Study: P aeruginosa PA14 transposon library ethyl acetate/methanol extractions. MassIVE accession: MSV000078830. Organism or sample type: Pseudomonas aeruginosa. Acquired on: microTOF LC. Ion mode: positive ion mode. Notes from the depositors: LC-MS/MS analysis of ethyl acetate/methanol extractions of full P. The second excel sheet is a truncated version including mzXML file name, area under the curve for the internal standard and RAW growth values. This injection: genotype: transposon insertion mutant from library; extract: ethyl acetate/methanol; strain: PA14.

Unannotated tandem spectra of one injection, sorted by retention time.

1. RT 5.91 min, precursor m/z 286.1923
133.050  69
146.063  199
147.071  111
157.076  52
159.072  100
162.056  231
174.058  67
175.065  597
176.067  147
183.070  67
184.075  97
186.056  1000
188.074  243
189.080  94
198.090  54
200.075  142
202.087  60
215.087  94

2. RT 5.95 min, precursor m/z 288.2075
132.081  41
146.058  123
147.071  73
158.054  45
159.068  55
172.076  58
175.064  1000
176.069  94
186.056  438
187.062  65
188.074  90
189.077  211
198.096  86
200.081  78
202.104  44
230.120  46
279.115  44
286.181  717

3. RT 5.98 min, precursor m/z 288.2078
146.064  122
147.069  166
158.058  79
158.906  62
172.077  59
174.051  66
175.064  700
176.070  50
177.074  77
186.056  610
187.058  121
188.069  278
198.078  60
200.073  133
202.085  174
236.819  65
258.192  56
286.179  1000

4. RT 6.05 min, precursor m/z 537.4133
121.105  600
172.056  600
199.174  1000
250.176  489
340.319  467
478.304  600
497.506  845

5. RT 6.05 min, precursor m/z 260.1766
146.073  127
147.068  317
175.063  1000
183.071  75
186.049  147
187.059  95
188.072  147
189.074  71

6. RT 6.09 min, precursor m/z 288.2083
139.049  82
146.060  65
147.071  141
175.064  1000
176.069  328
183.070  44
184.087  52
186.057  876
187.055  178
188.068  271
189.069  119
198.087  49
199.075  52
200.081  90
203.097  49
228.123  59
238.087  51
286.181  982

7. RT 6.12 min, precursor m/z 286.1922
142.064  61
146.065  102
147.068  241
158.065  111
160.069  63
167.068  63
175.064  1000
184.078  91
185.085  72
186.057  874
188.068  343
198.088  74
201.077  70
202.084  93
217.111  74
226.118  87
243.228  63
260.174  74

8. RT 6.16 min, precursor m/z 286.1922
130.065  73
146.063  87
147.068  121
162.056  99
174.050  131
175.066  718
179.065  95
186.056  1000
187.053  158
188.070  325
189.076  163
191.055  87
200.078  99
202.085  102
207.105  78
214.069  80
216.098  68
228.132  104

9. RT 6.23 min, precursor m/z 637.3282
83.048  45
147.118  196
163.014  52
169.079  43
261.001  63
295.110  74
337.027  481
338.025  99
393.086  386
469.115  108
470.127  66
525.179  310
526.177  75
581.245  1000
582.247  250

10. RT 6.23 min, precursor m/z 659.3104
147.100  1000
163.016  1000
386.155  909
391.156  727
495.264  667
496.272  939
549.914  758
657.359  939
657.473  606

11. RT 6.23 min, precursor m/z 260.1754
146.066  989
158.062  436
172.073  234
174.077  202
175.066  1000
176.064  659
186.055  734
188.078  553
189.087  277
190.088  277
258.156  181

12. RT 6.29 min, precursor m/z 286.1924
104.049  88
146.054  97
147.075  77
153.049  108
159.084  77
174.062  160
175.064  1000
176.064  83
186.059  958
188.075  246
197.085  83
198.084  91
200.076  248
202.082  163
230.149  88
258.184  80
272.216  99
284.336  88

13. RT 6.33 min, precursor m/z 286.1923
105.039  92
146.061  311
154.068  98
158.061  101
159.076  98
170.014  123
171.071  126
174.056  129
175.064  1000
176.074  395
186.058  916
187.058  252
188.075  143
198.097  132
200.072  132
202.084  140
249.179  109
272.201  126

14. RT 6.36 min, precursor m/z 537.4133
159.076  945
163.161  784
172.072  756
258.152  568
260.153  729
268.171  621
280.202  675
288.185  729
297.192  568
340.318  594
369.206  729
370.238  540
405.207  594
417.214  648
496.297  703
496.411  540
508.656  1000

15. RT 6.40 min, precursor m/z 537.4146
111.087  413
149.131  250
177.168  300
183.070  313
247.243  800
257.245  275
258.152  262
259.146  338
265.249  450
275.252  300
283.251  338
369.206  650
370.214  250
436.998  262
496.295  1000
497.306  300

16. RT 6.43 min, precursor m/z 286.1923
69.077  63
130.060  56
135.109  61
147.075  53
159.072  68
162.056  107
174.062  154
175.062  429
176.065  91
184.081  103
186.056  1000
187.057  135
188.070  184
198.091  63
200.064  119
202.092  81
212.112  56
214.125  75

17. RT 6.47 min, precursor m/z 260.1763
146.057  136
147.076  126
148.090  92
158.065  175
159.076  126
172.070  136
173.077  117
175.064  1000
176.062  175
186.059  782
188.076  136
189.087  126
202.090  146
217.111  92
258.139  170

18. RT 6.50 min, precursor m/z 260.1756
130.068  142
144.039  155
146.058  329
147.068  303
158.065  200
159.068  284
162.056  136
175.065  1000
176.070  194
191.091  148
200.111  161
242.156  200

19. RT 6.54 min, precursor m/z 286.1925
129.062  87
146.060  144
162.048  85
172.073  100
175.066  774
176.065  97
177.070  115
180.073  97
186.055  1000
187.061  226
188.073  508
199.074  97
200.069  267
201.086  100
202.092  169
216.117  95
284.162  87
284.297  197

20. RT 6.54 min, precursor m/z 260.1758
146.064  410
147.064  463
154.068  201
159.070  351
160.107  254
163.064  164
174.052  239
175.062  1000
176.073  157
186.054  380
188.078  276
202.091  283
203.093  194
257.304  246
258.159  209

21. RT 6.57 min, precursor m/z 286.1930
88.076  67
146.062  100
147.070  149
149.054  86
159.068  69
174.056  153
175.063  1000
176.072  61
178.869  63
183.079  71
186.055  817
188.074  348
192.061  75
198.088  106
200.062  108
201.081  81
214.088  65
284.293  291

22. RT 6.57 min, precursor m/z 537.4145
258.152  733
260.162  933
265.059  489
286.187  511
287.180  578
288.196  1000
313.214  489
315.712  778
386.267  533
424.262  644

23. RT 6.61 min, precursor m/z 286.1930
130.031  67
146.060  241
147.069  172
168.083  61
174.065  67
175.063  243
176.071  161
184.075  75
186.056  1000
187.057  297
188.070  203
189.078  59
198.089  232
200.072  149
201.077  103
202.094  144
229.115  67
284.296  98

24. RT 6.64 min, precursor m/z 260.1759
106.067  158
144.085  122
146.061  168
147.070  276
148.075  230
159.065  240
175.065  1000
176.071  296
178.069  122
186.069  112
188.070  393
189.078  102
190.087  97
200.075  174
204.180  138
258.150  184

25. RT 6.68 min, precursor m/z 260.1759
93.062  96
104.055  78
132.081  68
145.065  78
146.062  93
147.061  93
158.065  109
159.085  59
161.052  59
174.035  81
175.066  1000
176.076  71
176.922  59
186.055  308
187.059  75
188.074  143
189.078  124

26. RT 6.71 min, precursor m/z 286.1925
93.056  61
119.065  63
130.067  76
146.063  190
147.070  288
157.049  93
158.084  76
170.064  84
172.079  67
175.063  935
176.069  199
184.072  78
186.056  1000
187.055  162
188.065  134
198.105  69
200.071  123
202.090  110

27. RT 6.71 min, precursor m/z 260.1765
146.061  273
147.069  313
159.068  205
173.086  86
175.064  1000
186.056  388
188.075  266
189.078  126
202.090  198
204.107  68
258.159  173

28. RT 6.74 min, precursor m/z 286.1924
133.054  74
146.060  146
147.069  137
159.068  128
172.073  46
174.048  73
175.064  582
176.067  55
186.056  1000
187.056  96
188.070  81
189.079  78
190.078  47
200.071  46
201.071  50
202.085  86
212.106  49
226.124  46

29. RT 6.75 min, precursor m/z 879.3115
116.055  88
172.118  211
268.029  77
286.187  42
471.104  1000
472.103  193
473.102  249
474.092  87

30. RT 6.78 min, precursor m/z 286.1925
140.050  48
146.061  103
147.071  80
158.059  48
159.069  61
175.064  676
176.071  60
183.070  57
184.072  98
186.056  1000
187.058  339
188.073  200
189.078  63
200.074  108
201.070  68
202.094  80
212.115  41
240.255  43

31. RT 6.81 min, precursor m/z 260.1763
144.046  146
146.058  246
147.076  142
159.068  211
162.052  228
175.066  1000
176.063  474
186.058  254
188.074  276
189.096  86
258.167  103

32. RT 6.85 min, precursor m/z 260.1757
106.067  108
130.060  120
146.059  112
147.073  232
158.059  133
162.051  133
163.064  129
175.066  1000
176.066  353
177.067  112
186.060  191
188.068  299
189.075  100
190.088  95
194.063  125
258.148  278

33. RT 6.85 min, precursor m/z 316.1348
154.020  81
156.012  74
159.071  100
163.113  76
172.073  119
174.052  176
175.059  157
176.067  105
188.073  88
189.076  126
197.093  83
209.027  76
218.117  74
232.068  76
260.064  288
261.059  86
301.234  88
314.213  1000

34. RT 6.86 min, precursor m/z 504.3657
71.084  650
186.058  617
226.125  433
233.078  483
247.171  483
248.114  783
259.178  666
288.208  433
289.117  467
301.106  600
330.144  533
330.329  633
362.202  933
374.212  600
380.219  1000
402.242  683
474.326  433
501.515  483

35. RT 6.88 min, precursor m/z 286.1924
116.045  68
130.063  82
146.059  195
147.068  371
160.077  64
174.054  143
175.064  896
184.071  66
186.054  1000
187.053  86
188.072  590
189.075  78
199.084  70
200.071  118
201.083  129
202.088  161
231.164  68
241.134  62

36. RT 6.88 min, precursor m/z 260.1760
93.049  132
130.067  77
144.046  66
146.058  292
162.051  74
174.055  96
175.063  1000
176.066  171
186.060  63
187.067  96
188.090  58
189.086  63
190.078  72
200.110  66
213.109  69
258.151  135

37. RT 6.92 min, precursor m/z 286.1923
146.065  130
147.068  165
172.081  50
172.173  65
174.055  192
175.063  866
176.068  172
184.081  112
186.055  1000
187.062  263
188.071  471
198.099  53
200.071  154
201.084  53
202.087  89
214.087  69
240.136  91
276.268  51

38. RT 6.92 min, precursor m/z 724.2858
226.949  49
253.107  51
333.038  53
359.048  50
399.071  90
415.104  83
417.107  97
549.198  64
603.265  41
627.167  78
629.169  46
667.199  182
669.192  63
683.230  1000
684.231  489
685.231  391
685.442  69
686.232  125

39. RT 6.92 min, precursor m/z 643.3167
176.100  407
273.214  458
281.120  525
282.275  390
284.270  678
285.195  712
288.193  1000
291.701  525
296.192  458
343.122  559
495.261  458
498.258  525
567.295  407
616.281  339
640.566  339

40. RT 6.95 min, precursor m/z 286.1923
133.058  60
144.077  53
146.067  244
147.068  94
160.083  66
161.052  78
174.060  53
175.063  419
176.070  103
183.079  51
185.077  58
186.059  1000
187.067  131
188.072  294
200.069  125
228.103  53
243.169  58
270.190  60

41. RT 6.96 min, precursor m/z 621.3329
175.018  156
215.146  199
223.054  883
224.062  121
267.118  178
271.212  222
272.202  112
273.215  121
279.116  739
280.124  85
288.200  92
297.129  197
335.183  389
377.100  94
453.129  529
454.126  204
509.185  1000
510.189  256

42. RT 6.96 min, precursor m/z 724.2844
297.138  107
333.035  104
335.037  80
338.969  66
360.057  136
399.076  143
403.103  83
416.097  104
417.108  78
667.204  201
669.202  83
683.230  1000
684.234  514
685.230  510
685.444  107
686.232  189
721.366  111
722.355  107

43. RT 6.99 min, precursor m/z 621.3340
147.022  155
187.033  179
205.044  130
215.143  188
223.050  767
224.054  158
241.064  230
271.210  482
279.116  1000
286.180  182
297.124  191
335.177  291
378.080  133
397.057  173
453.119  646
454.122  127
509.183  655
510.203  133

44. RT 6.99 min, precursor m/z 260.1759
131.065  80
146.060  172
147.068  182
160.066  66
162.056  68
174.055  75
175.063  1000
176.066  85
177.073  75
182.088  54
186.062  127
187.094  61
188.075  212
189.073  92
202.084  57
207.986  113
242.156  57
258.146  90

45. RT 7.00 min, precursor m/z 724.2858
359.048  58
399.083  44
415.111  95
416.112  62
627.161  53
629.162  57
667.202  147
668.194  44
669.203  67
683.234  1000
684.239  328
685.228  391
685.442  81
686.227  124

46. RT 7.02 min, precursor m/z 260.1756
118.066  57
142.065  54
146.062  168
147.069  193
148.067  61
149.070  86
156.084  57
159.074  97
160.075  48
163.056  61
175.065  1000
176.072  175
177.067  79
186.057  220
187.071  57
188.066  245
200.111  84
258.158  120

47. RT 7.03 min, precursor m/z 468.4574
95.083  102
102.094  137
169.168  82
172.117  223
175.063  90
184.081  86
212.134  86
219.173  82
264.987  105
311.308  184
316.835  117
328.317  102
344.294  117
368.355  1000
369.354  254
412.374  86
465.367  125
466.314  86

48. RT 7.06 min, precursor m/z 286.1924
132.089  54
146.062  128
147.069  203
159.066  178
174.057  77
175.065  804
176.066  90
185.086  61
186.058  1000
187.061  124
188.070  246
198.088  56
200.070  191
201.087  65
202.083  76
216.108  155
225.120  58
228.096  56

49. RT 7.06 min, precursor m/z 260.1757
133.065  96
146.066  192
147.069  367
158.070  70
160.083  83
172.099  159
175.066  1000
176.070  325
186.058  245
187.077  89
188.074  566
189.074  106
190.079  89
198.097  126
200.080  83
202.087  89
204.099  76
258.159  106

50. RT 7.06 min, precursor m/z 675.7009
100.076  60
114.095  47
135.115  55
212.211  41
268.269  70
303.309  127
321.319  297
338.345  1000
339.345  219
340.356  41

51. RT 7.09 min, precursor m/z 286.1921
146.058  52
159.070  48
174.053  80
175.064  503
176.066  45
184.072  45
186.056  1000
187.058  127
188.069  172
200.073  61
202.087  74

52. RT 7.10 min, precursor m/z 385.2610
102.013  287
160.995  358
161.997  69
273.123  1000
274.120  48
275.115  58

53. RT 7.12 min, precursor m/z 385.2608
102.011  246
118.973  85
160.995  574
161.993  42
273.119  1000
274.123  75
275.119  83

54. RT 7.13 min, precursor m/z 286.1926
146.061  184
147.069  52
158.061  72
162.050  49
172.850  43
174.053  107
175.063  630
176.070  141
186.054  1000
187.057  118
188.069  349
198.086  67
200.069  169
201.095  44
202.087  54
216.096  43
268.169  69
270.177  54

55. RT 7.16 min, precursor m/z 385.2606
102.013  290
118.976  157
126.042  92
160.995  716
162.988  54
231.096  69
273.121  1000
274.119  158
275.118  73
382.276  42

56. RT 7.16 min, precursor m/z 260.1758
119.079  66
130.060  66
146.059  120
147.069  278
158.056  45
159.071  70
175.061  1000
176.065  118
186.058  113
187.056  58
188.074  101
189.071  130
200.101  71
203.087  45
258.149  201

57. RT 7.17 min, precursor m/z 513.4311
129.987  949
173.102  743
257.189  487
258.145  770
260.159  872
274.184  641
276.151  770
286.188  590
311.287  718
372.165  1000
404.334  487
442.343  615
471.080  513
474.087  538
511.330  923

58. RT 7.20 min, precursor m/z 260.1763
133.069  82
146.060  154
147.068  479
159.068  200
172.081  56
173.086  59
175.064  1000
176.065  113
185.085  74
186.062  74
187.059  67
188.072  220
189.080  161
190.087  49
200.079  44
230.119  59
258.162  77

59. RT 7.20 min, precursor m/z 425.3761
198.078  162
203.052  199
314.219  206
324.317  191
407.315  184
423.324  1000

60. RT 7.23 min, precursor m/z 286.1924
146.064  206
147.069  211
159.069  98
160.082  79
174.056  235
175.064  816
176.073  91
184.084  56
186.057  1000
187.060  161
188.072  447
198.093  41
200.074  182
201.072  78
202.091  105
284.300  41

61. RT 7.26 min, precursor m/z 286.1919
146.062  238
147.070  133
159.072  51
162.057  41
174.057  132
175.063  875
176.071  83
185.077  51
186.057  1000
187.061  176
188.069  170
189.079  86
197.094  47
199.060  69
200.084  42
201.080  52
202.091  42
214.086  57

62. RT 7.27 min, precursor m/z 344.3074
159.069  213
188.072  372
240.234  383
246.181  287
272.206  277
314.255  628
328.267  1000
329.268  543
331.849  202
342.244  968

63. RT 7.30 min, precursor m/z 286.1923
83.084  56
131.081  68
146.060  281
147.070  192
148.071  49
159.069  195
172.078  48
174.056  95
175.065  950
176.074  71
186.055  1000
187.068  78
188.072  338
189.077  130
200.072  76
214.091  124
215.089  48
240.139  87

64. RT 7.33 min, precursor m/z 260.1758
146.062  223
147.062  144
159.069  56
162.062  74
172.078  63
175.066  1000
176.067  148
186.060  51
187.066  65
188.064  288
189.080  51
217.131  51
241.137  51
244.056  49

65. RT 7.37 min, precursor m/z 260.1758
116.046  79
131.066  81
146.066  273
147.072  250
160.075  59
163.081  70
175.066  1000
176.068  76
186.050  98
188.075  447

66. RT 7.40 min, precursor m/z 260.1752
130.068  119
133.044  80
146.062  199
147.059  77
175.063  1000
176.073  116
186.060  293
188.076  167
192.115  80
233.079  64
258.159  90

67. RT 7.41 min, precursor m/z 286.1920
105.046  62
146.058  83
147.069  94
162.049  67
173.079  73
174.054  75
175.064  777
184.073  65
186.057  1000
187.054  118
188.076  247
198.089  86
202.089  78
214.080  91
226.126  89
270.110  78
284.176  83
284.293  65

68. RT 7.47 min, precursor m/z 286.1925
146.053  116
147.073  337
148.075  120
173.078  112
175.067  482
176.000  193
176.076  100
184.082  120
186.059  1000
187.068  92
189.080  96
200.068  185
201.087  161
247.031  76
268.183  84
269.186  100

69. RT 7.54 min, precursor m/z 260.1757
130.060  286
146.063  1000
147.069  312
159.068  312
162.057  299
167.918  286
175.064  974
176.070  325
186.058  831
188.074  857
200.112  376
258.143  325

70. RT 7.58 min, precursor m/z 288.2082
147.068  175
158.081  76
159.068  152
174.060  152
175.067  538
176.088  63
183.174  66
186.057  924
187.056  117
188.073  188
189.070  86
192.079  84
200.072  86
201.077  74
202.082  102
215.078  71
273.131  96
286.181  1000

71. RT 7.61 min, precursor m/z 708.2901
299.023  97
315.055  160
317.050  69
333.061  155
383.085  151
399.089  73
415.109  79
433.121  76
434.121  68
445.038  81
651.204  299
652.217  72
653.201  93
667.241  1000
668.246  429
669.239  559
670.235  177
671.226  79

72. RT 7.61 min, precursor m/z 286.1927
132.045  135
146.057  104
157.049  112
158.065  112
159.068  112
172.081  135
174.052  127
175.066  346
176.067  131
185.980  104
186.056  1000
188.074  238
189.078  154
189.157  127
199.094  127
201.077  123
214.088  112
241.235  142

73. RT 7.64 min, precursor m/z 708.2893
299.026  60
301.022  44
315.054  52
317.052  56
333.043  69
383.084  140
415.106  113
433.124  68
463.049  55
595.145  44
651.206  189
652.211  62
653.208  70
667.238  1000
668.241  285
669.233  320
670.235  112
671.231  43

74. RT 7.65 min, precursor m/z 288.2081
127.054  76
147.069  123
159.082  67
162.065  74
172.081  56
173.086  93
174.046  62
175.063  688
176.067  259
186.055  1000
187.056  215
188.072  146
189.079  229
201.088  56
227.123  79
230.188  49
245.141  74
286.182  820
